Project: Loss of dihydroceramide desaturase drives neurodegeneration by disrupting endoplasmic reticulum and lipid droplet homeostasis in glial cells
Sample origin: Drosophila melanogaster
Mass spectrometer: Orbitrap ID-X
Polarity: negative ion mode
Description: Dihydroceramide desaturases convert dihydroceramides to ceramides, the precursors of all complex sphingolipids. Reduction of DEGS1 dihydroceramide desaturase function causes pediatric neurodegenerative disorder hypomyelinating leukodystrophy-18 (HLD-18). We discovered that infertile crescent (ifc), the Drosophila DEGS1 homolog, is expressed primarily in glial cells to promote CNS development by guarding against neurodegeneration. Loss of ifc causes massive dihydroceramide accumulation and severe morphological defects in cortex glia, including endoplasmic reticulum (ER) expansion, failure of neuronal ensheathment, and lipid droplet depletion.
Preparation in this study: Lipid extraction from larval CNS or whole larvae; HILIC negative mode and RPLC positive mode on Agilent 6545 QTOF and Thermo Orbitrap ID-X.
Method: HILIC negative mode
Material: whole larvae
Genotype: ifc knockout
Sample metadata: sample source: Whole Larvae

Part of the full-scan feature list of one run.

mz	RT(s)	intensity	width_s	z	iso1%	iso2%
188.093	63	4.8e4	4	-	-	-
372.275	63	3.2e4	4	-	-	-
336.327	63	3.1e4	5	-	-	-
138.031	63	3.1e4	14	-	-	-
149.028	63	2.8e4	3	-	-	-
117.056	63	2.0e5	4	-	-	-
224.028	63	5.4e4	5	-	-	-
221.104	63	4.1e4	4	-	-	-
401.310	63	3.2e4	5	-	-	-
190.055	64	1.5e5	4	-	-	-
93.009	64	1.4e5	4	-	-	-
133.051	64	1.2e5	4	-	-	-
88.040	64	1.1e5	5	-	-	-
389.290	64	9.8e4	5	1	28	-
479.338	64	4.6e4	3	-	-	-
193.087	64	4.4e4	3	-	-	-
363.248	64	4.4e4	4	-	-	-
158.082	64	4.2e4	9	-	-	-
367.103	64	3.8e4	5	-	-	-
93.001	64	2.5e4	19	-	-	-
216.124	64	2.2e4	5	-	-	-
343.198	64	1.9e4	4	-	-	-
265.108	64	1.9e4	4	-	-	-
314.078	64	1.6e4	5	-	-	-
207.166	64	1.3e4	3	-	-	-
202.070	64	6.5e4	3	-	-	-
295.130	64	3.1e4	5	-	-	-
487.322	64	3.0e4	5	1	38	-
794.545	64	2.8e4	4	-	-	-
285.055	64	2.1e4	5	-	-	-
125.061	64	1.6e4	10	-	-	-
275.187	65	9.9e4	6	1	16	-
183.091	65	6.2e4	5	-	-	-
846.588	65	5.5e4	4	1	60	18
367.189	65	3.5e4	4	-	-	-
200.130	65	2.1e4	5	-	-	-
127.051	65	1.4e4	5	-	-	-
371.030	65	1.2e4	3	-	-	-
844.574	65	7.0e4	4	1	49	-
771.530	65	2.3e4	3	-	-	-
153.067	65	2.0e4	4	-	-	-
259.130	65	1.8e4	4	-	-	-
287.223	65	1.5e4	3	-	-	-
792.541	66	1.8e5	4	1	53	15
816.542	66	1.5e5	7	1	42	-
149.010	66	1.3e5	2	-	-	-
765.511	66	6.6e4	3	1	33	-
712.495	66	4.9e4	2	-	-	-
842.557	66	3.6e4	6	-	-	-
96.977	66	3.5e4	3	-	-	-
762.492	66	2.7e4	5	1	67	-
633.498	66	2.6e4	5	-	-	-
816.579	66	2.2e4	4	-	-	-
788.544	66	2.0e4	4	-	-	-
393.277	66	1.9e4	6	-	-	-
788.511	66	1.4e4	5	-	-	-
243.197	66	1.3e4	5	-	-	-
159.103	66	1.9e5	6	1	11	-
226.181	66	3.7e4	5	-	-	-
198.060	66	1.8e4	6	-	-	-
420.170	66	1.6e4	5	-	-	-
163.113	66	2.2e4	6	-	-	-
225.062	66	1.3e4	4	-	-	-
792.541	67	1.6e5	4	1	39	17
99.020	67	8.6e4	6	-	-	-
161.078	67	3.6e4	3	-	-	-
145.042	67	2.1e4	3	-	-	-
151.006	67	1.7e4	5	-	-	-
745.516	67	1.3e4	6	-	-	-
789.551	67	1.2e4	4	-	-	-
546.331	67	1.2e4	4	-	-	-
131.035	67	1.4e5	4	-	-	-
284.125	67	5.0e4	5	-	-	-
332.125	67	3.5e4	5	-	-	-
762.495	67	3.2e4	4	-	-	-
736.480	67	2.9e4	3	1	56	-
258.135	67	1.7e4	4	-	-	-
185.072	67	1.4e4	4	-	-	-
788.546	67	1.3e4	2	-	-	-
764.510	68	1.5e5	7	1	36	-
166.040	68	4.8e4	5	-	-	-
120.012	68	3.4e4	4	-	-	-
96.977	68	3.3e4	8	-	-	-
145.043	68	1.6e4	2	-	-	-
202.089	68	1.3e4	3	-	-	-
147.066	68	1.7e5	6	-	-	-
146.028	68	1.2e5	4	-	-	-
820.571	68	3.3e4	4	-	-	-
736.477	68	2.9e4	5	1	57	-
98.061	68	1.5e4	4	-	-	-
122.033	69	2.0e5	1	-	-	-
83.025	69	2.0e5	8	-	-	-
160.070	69	7.4e4	5	-	-	-
231.135	69	5.2e4	5	-	-	-
142.051	69	5.1e4	4	-	-	-
261.125	69	5.0e4	7	1	17	-
174.023	69	2.6e4	6	-	-	-
143.035	69	2.6e4	9	-	-	-
235.109	69	1.8e4	6	-	-	-
229.145	69	6.3e4	4	1	13	-
193.062	69	4.1e4	5	-	-	-
227.104	69	2.7e4	4	-	-	-
471.188	69	1.4e4	4	-	-	-
593.275	69	1.4e4	3	-	-	-
85.030	70	8.1e4	2	-	-	-
73.029	70	3.7e4	2	-	-	-
147.085	70	3.4e4	4	-	-	-
114.069	70	3.4e4	4	-	-	-
122.033	70	1.3e5	3	-	-	-
75.045	70	2.1e4	4	-	-	-
108.022	70	1.8e4	5	-	-	-
125.024	70	1.4e4	6	-	-	-
279.135	70	1.2e4	6	-	-	-
145.049	70	2.0e5	4	-	-	-
92.027	70	1.9e5	4	1	8	5
476.279	70	1.8e5	4	1	23	-
191.129	70	1.3e5	5	-	-	-
136.017	70	1.2e5	4	1	8	-
819.561	70	5.3e4	4	-	-	-
141.021	70	5.1e4	2	-	-	-
321.147	70	4.1e4	10	-	-	-
480.310	70	3.7e4	3	1	30	-
186.077	70	2.8e4	5	-	-	-
245.093	70	1.6e4	5	-	-	-
159.031	70	1.4e4	5	-	-	-
122.025	71	1.3e5	3	-	-	-
88.040	71	1.1e5	4	-	-	-
201.125	71	6.8e4	4	-	-	-
513.082	71	5.1e4	4	-	-	-
156.066	71	3.3e4	4	-	-	-
130.931	71	2.6e4	8	-	-	-
159.066	71	2.4e4	8	-	-	-
112.040	71	2.1e4	5	-	-	-
199.061	71	1.7e4	5	-	-	-
96.009	71	1.6e4	7	-	-	-
110.025	71	1.5e4	5	-	-	-
846.591	71	1.4e4	2	-	-	-
99.020	71	8.3e4	25	1	15	-
714.511	71	2.6e4	12	-	-	-
94.982	71	2.6e4	2	-	-	-
168.030	71	2.1e4	3	-	-	-
130.041	71	1.7e4	6	-	-	-
135.945	72	2.1e5	10	-	-	-
136.943	72	1.1e5	5	-	-	-
186.114	72	1.1e5	4	1	12	-
145.087	72	8.7e4	4	1	8	-
121.041	72	4.3e4	7	-	-	-
202.108	72	3.1e4	5	-	-	-
106.041	72	2.6e4	6	-	-	-
194.049	72	1.8e4	4	-	-	-
905.565	72	1.8e4	2	-	-	-
94.982	72	1.5e4	4	-	-	-
164.978	72	1.5e4	3	-	-	-
73.012	72	1.3e4	2	-	-	-
158.036	72	1.2e4	8	-	-	-
112.052	72	6.9e4	4	-	-	-
119.025	72	4.6e4	7	-	-	-
202.085	72	4.4e4	5	-	-	-
141.021	72	4.4e4	3	-	-	-
192.103	72	3.5e4	3	-	-	-
276.055	72	3.3e4	3	-	-	-
174.077	72	2.3e4	5	-	-	-
161.045	72	2.1e4	5	-	-	-
210.077	72	1.5e4	6	-	-	-
116.934	72	1.5e4	5	-	-	-
314.172	72	1.4e4	3	-	-	-
133.051	73	1.7e5	1	1	17	-
98.025	73	7.3e4	5	-	-	-
110.940	73	5.1e4	18	-	-	-
162.023	73	5.1e4	3	-	-	-
137.036	73	2.5e4	4	-	-	-
438.263	73	2.3e4	2	-	-	-
281.161	73	2.3e4	2	-	-	-
120.057	73	2.3e4	5	-	-	-
192.034	73	1.5e4	2	-	-	-
116.018	73	1.3e4	2	-	-	-
104.043	73	1.2e4	4	-	-	-
191.083	73	1.8e5	3	1	9	-
222.044	73	1.6e5	2	-	-	-
433.114	73	1.3e5	2	1	22	-
202.071	73	1.0e5	3	-	-	-
270.110	73	7.3e4	2	-	-	-
202.069	73	7.1e4	3	-	-	-
202.051	73	6.4e4	2	-	-	-
232.119	73	4.6e4	3	-	-	-
319.133	73	4.1e4	2	-	-	-
378.178	73	3.8e4	3	-	-	-
107.025	73	3.7e4	6	-	-	-
222.114	73	3.1e4	2	-	-	-
686.477	73	3.0e4	5	-	-	-
163.061	73	2.3e4	3	-	-	-
150.056	73	1.6e4	6	-	-	-
159.031	73	1.5e4	4	-	-	-
716.525	73	1.4e4	5	-	-	-
254.698	74	1.8e5	2	3	28	-
213.125	74	1.2e5	2	-	-	-
217.119	74	1.1e5	2	-	-	-
582.342	74	1.1e5	2	1	22	-
554.309	74	1.0e5	2	-	-	-
339.157	74	9.3e4	2	-	-	-
169.075	74	9.0e4	2	-	-	-
556.326	74	8.1e4	2	1	34	-
92.025	74	7.3e4	3	-	-	-
134.047	74	6.3e4	2	-	-	-
400.220	74	6.0e4	2	-	-	-
188.093	74	5.4e4	3	-	-	-
487.650	74	5.4e4	2	2	35	-
344.035	74	5.3e4	1	-	-	-
580.325	74	4.8e4	2	-	-	-
204.096	74	4.7e4	2	-	-	-
173.490	74	4.7e4	4	-	-	-
175.098	74	4.5e4	4	-	-	-
267.147	74	4.3e4	2	-	-	-
203.093	74	4.0e4	2	-	-	-
748.010	74	3.9e4	1	-	-	-
840.003	74	3.7e4	2	3	144	-
315.023	74	3.6e4	1	-	-	-
190.051	74	3.5e4	2	-	-	-
528.295	74	3.4e4	2	-	-	-
157.052	74	3.3e4	7	-	-	-
217.108	74	3.0e4	5	-	-	-
226.054	74	2.8e4	3	-	-	-
324.194	74	2.6e4	3	-	-	-
172.098	74	2.5e4	2	-	-	-
201.071	74	2.3e4	4	-	-	-
215.104	74	2.2e4	3	-	-	-
202.057	74	2.2e4	3	-	-	-
164.072	74	2.2e4	4	-	-	-
247.155	74	2.1e4	2	-	-	-
425.111	74	2.1e4	3	-	-	-
407.220	74	1.9e4	2	-	-	-
295.121	74	1.8e4	5	-	-	-
219.087	74	1.6e4	5	-	-	-
201.077	74	1.4e4	6	-	-	-
202.090	74	1.4e4	3	-	-	-
202.094	74	1.3e4	3	-	-	-
173.093	74	1.3e4	4	-	-	-
359.193	74	1.2e4	4	-	-	-
88.040	74	1.9e5	3	-	-	-
208.098	74	1.7e5	2	-	-	-
208.061	74	1.6e5	2	1	9	-
160.061	74	1.5e5	2	-	-	-
199.098	74	1.2e5	2	1	13	-
130.051	74	1.1e5	2	-	-	-
437.214	74	9.8e4	1	-	-	-
355.096	74	9.6e4	2	1	18	21
201.113	74	9.4e4	2	-	-	-
221.093	74	9.0e4	2	-	-	-
78.959	74	7.5e4	3	-	-	-
173.488	74	7.2e4	4	-	-	-
244.130	74	7.0e4	2	-	-	-
146.082	74	5.9e4	2	-	-	-
243.081	74	5.6e4	2	-	-	-
268.094	74	4.3e4	2	-	-	-
101.024	74	4.3e4	3	-	-	-
337.142	74	4.3e4	2	-	-	-
204.088	74	4.1e4	2	-	-	-
96.970	74	4.1e4	2	-	-	-
258.146	74	4.1e4	3	-	-	-
145.051	74	3.7e4	2	-	-	-
243.124	74	3.6e4	2	-	-	-
222.077	74	3.6e4	2	-	-	-
486.643	74	3.5e4	2	-	-	-
114.020	74	3.4e4	4	-	-	-
215.129	74	3.3e4	2	-	-	-
99.045	74	3.1e4	3	-	-	-
179.046	74	2.7e4	1	-	-	-
225.088	74	2.4e4	2	-	-	-
201.088	74	2.4e4	2	-	-	-
176.039	74	2.3e4	4	-	-	-
245.140	74	2.3e4	3	-	-	-
500.659	74	2.3e4	2	-	-	-
358.197	74	1.9e4	3	-	-	-
373.113	74	1.9e4	2	-	-	-
251.104	74	1.9e4	2	-	-	-
225.113	74	1.8e4	3	-	-	-
257.176	74	1.8e4	2	-	-	-
501.665	74	1.7e4	3	-	-	-
107.050	74	1.7e4	9	-	-	-
651.156	74	1.3e4	3	-	-	-
181.051	74	8.0e4	4	-	-	-
129.019	74	6.1e4	2	-	-	-
179.035	74	6.0e4	3	-	-	-
116.035	74	3.1e4	6	-	-	-
71.014	74	2.7e4	3	-	-	-
123.045	74	2.4e4	6	-	-	-
455.319	74	2.4e4	2	-	-	-
259.130	74	2.1e4	3	-	-	-
196.089	74	2.0e4	8	-	-	-
229.072	74	1.7e4	4	-	-	-
135.027	75	1.9e4	2	-	-	-
171.066	75	1.3e5	2	1	8	-
221.012	75	2.6e4	3	-	-	-
164.002	75	1.5e4	5	-	-	-
189.077	75	1.4e4	7	-	-	-
194.046	76	1.4e5	4	1	10	-
292.100	76	8.2e4	2	1	15	-
224.057	76	4.3e4	3	1	12	-
194.078	76	2.0e4	12	-	-	-
354.229	76	2.0e4	3	-	-	-
119.035	76	1.9e4	5	-	-	-
291.104	76	1.7e4	2	-	-	-
115.021	76	1.5e4	2	-	-	-
323.124	76	1.3e4	2	-	-	-
127.076	76	5.3e4	4	-	-	-
185.022	77	1.2e5	3	1	4	-
129.019	77	7.9e4	4	1	5	-
147.030	77	2.6e4	12	-	-	-
146.046	77	2.5e4	5	-	-	-
215.056	77	1.2e4	7	-	-	-
173.082	78	9.4e4	4	1	8	-
97.041	78	8.9e4	8	1	5	-
115.004	78	3.3e4	6	-	-	-
110.976	78	2.9e4	9	-	-	-
155.010	78	1.3e4	4	-	-	-
686.478	78	1.2e4	9	-	-	-
144.045	78	9.7e4	2	-	-	-
141.031	78	2.2e4	6	-	-	-
166.054	79	9.5e4	14	-	-	-
175.061	79	3.7e4	13	-	-	-
154.026	79	1.3e4	9	-	-	-
230.059	80	2.2e4	10	1	14	37
179.056	80	2.0e4	7	-	-	-
123.045	80	1.7e4	4	-	-	-
820.571	80	1.4e4	12	-	-	-
121.029	80	8.6e4	6	-	-	-
116.035	80	1.8e4	7	-	-	-
88.041	81	8.9e4	4	-	-	-
141.021	81	2.5e4	3	-	-	-
194.077	81	1.5e4	14	-	-	-
793.545	81	1.7e4	9	1	32	-
818.558	82	5.7e4	10	-	-	-
73.030	82	5.1e4	5	-	-	-
844.574	82	1.3e4	10	-	-	-
75.010	83	1.5e4	3	-	-	-
82.954	83	1.2e4	12	-	-	-
112.052	84	5.0e4	2	-	-	-
88.041	84	8.0e4	4	-	-	-
135.945	84	7.5e4	3	-	-	-
91.022	84	5.8e4	4	-	-	-
114.056	85	3.7e4	8	-	-	-
764.510	85	2.9e4	9	-	-	-
90.028	85	5.9e4	3	1	4	-
130.041	85	1.3e4	3	-	-	-
114.936	86	2.4e4	6	-	-	-
131.035	86	4.9e4	13	-	-	-
87.045	86	3.7e4	11	-	-	-
74.025	86	3.1e4	7	-	-	-
792.542	86	2.9e4	4	1	50	-
764.511	86	2.7e4	6	-	-	-
194.087	87	1.4e4	9	-	-	-
157.123	87	9.7e4	10	-	-	-
818.558	87	3.3e4	6	-	-	-
121.041	87	2.9e4	6	-	-	-
91.022	88	5.9e4	4	-	-	-
135.945	89	1.1e5	2	-	-	-
116.929	89	5.9e4	12	-	-	-
121.029	90	8.6e4	7	-	-	-
82.030	90	1.7e4	25	-	-	-
115.076	90	4.4e4	10	-	-	-
130.931	90	2.5e4	14	-	-	-
108.996	91	1.3e5	15	-	-	-
76.970	91	9.2e4	16	-	-	-
143.108	91	8.6e4	7	1	9	-
97.041	91	4.4e4	2	-	-	-
119.025	91	3.9e4	12	-	-	-
141.021	91	3.6e4	10	-	-	-
107.025	91	3.1e4	8	-	-	-
129.092	91	2.8e4	11	-	-	-
96.977	91	2.6e4	28	-	-	-
92.026	92	5.0e4	4	-	-	-
91.022	92	9.4e4	5	-	-	-
108.020	92	1.7e4	20	-	-	-
137.941	93	1.3e5	3	-	-	-
116.025	93	4.7e4	10	-	-	-
90.010	93	4.5e4	15	-	-	-
790.527	94	2.5e4	4	-	-	-
792.543	94	1.6e4	6	1	51	-
92.025	94	7.5e4	4	-	-	-
143.035	94	5.4e4	13	1	9	-
159.031	94	3.6e4	7	-	-	-
126.905	94	3.2e4	6	-	-	-
157.052	94	3.1e4	4	-	-	-
88.012	94	3.0e4	5	-	-	-
257.078	94	2.5e4	13	-	-	-
90.010	95	4.5e4	2	-	-	-
112.986	95	3.9e4	8	-	-	-
133.051	95	3.7e4	16	-	-	-
172.958	95	1.7e4	13	-	-	-
110.940	96	1.6e5	4	-	-	-
165.019	96	8.7e4	11	-	-	-
122.025	96	8.4e4	4	-	-	-
109.942	96	5.9e4	5	-	-	-
119.025	96	5.8e4	5	-	-	-
137.941	96	1.8e5	3	-	-	-
92.025	96	8.6e4	2	-	-	-
107.025	96	5.1e4	5	1	9	-
120.057	97	1.6e4	10	-	-	-
157.052	98	4.6e4	3	-	-	-
122.025	98	1.9e5	2	-	-	-
